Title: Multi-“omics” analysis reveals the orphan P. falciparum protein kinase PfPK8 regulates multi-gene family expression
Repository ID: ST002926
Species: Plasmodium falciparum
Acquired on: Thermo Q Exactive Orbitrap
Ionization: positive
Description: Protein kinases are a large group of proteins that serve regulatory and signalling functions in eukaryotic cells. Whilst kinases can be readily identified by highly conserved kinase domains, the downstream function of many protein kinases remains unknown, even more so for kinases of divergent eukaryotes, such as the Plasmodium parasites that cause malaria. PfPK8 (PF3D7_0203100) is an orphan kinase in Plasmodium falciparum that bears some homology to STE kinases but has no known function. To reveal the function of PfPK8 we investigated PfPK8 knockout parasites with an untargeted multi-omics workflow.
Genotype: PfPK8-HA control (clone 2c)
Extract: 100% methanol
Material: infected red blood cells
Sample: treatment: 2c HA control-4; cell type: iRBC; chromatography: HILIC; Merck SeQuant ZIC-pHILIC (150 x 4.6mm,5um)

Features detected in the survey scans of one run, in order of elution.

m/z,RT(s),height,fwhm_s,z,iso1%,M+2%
320.133,671,1.6e5,13,-,-,-
212.068,671,1.5e5,14,-,-,-
370.701,671,1.4e5,14,-,-,-
347.249,671,1.4e5,19,-,-,-
336.107,671,1.4e5,11,-,-,-
194.085,671,1.4e5,14,-,-,-
123.080,671,1.3e5,14,-,-,-
157.086,671,1.2e5,27,-,-,-
132.965,671,1.1e5,9,-,-,-
453.411,672,1.9e5,18,-,-,-
195.122,672,1.6e5,89,-,-,-
215.128,672,1.5e5,33,-,-,-
357.146,672,1.3e5,13,-,-,-
244.129,672,1.2e5,11,-,-,-
786.164,673,3.3e5,14,1,44,-
808.146,673,1.2e5,16,-,-,-
515.225,675,5.4e5,17,1,35,-
132.111,675,4.5e5,14,-,-,-
132.089,675,3.1e5,11,-,-,-
343.190,675,1.7e5,13,-,-,-
465.256,675,1.6e5,9,-,-,-
318.191,675,1.6e5,17,-,-,-
718.537,676,2.0e5,56,-,-,-
134.106,676,1.6e5,6,-,-,-
537.206,677,1.7e5,17,-,-,-
370.201,678,7.6e5,6,1,17,-
297.145,678,1.5e5,6,-,-,-
258.116,678,1.2e5,5,-,-,-
790.556,678,1.1e5,18,-,-,-
187.090,679,1.0e6,5,1,9,-
187.133,679,2.8e5,12,-,-,-
674.351,679,2.5e5,13,1,49,-
392.203,679,1.2e5,8,-,-,-
260.149,680,4.5e5,74,-,-,-
154.084,680,3.4e5,17,-,-,-
362.192,680,1.5e5,8,-,-,-
176.066,680,1.4e5,11,-,-,-
263.196,680,1.3e5,10,-,-,-
359.218,680,1.1e5,6,-,-,-
231.098,681,3.6e5,17,-,-,-
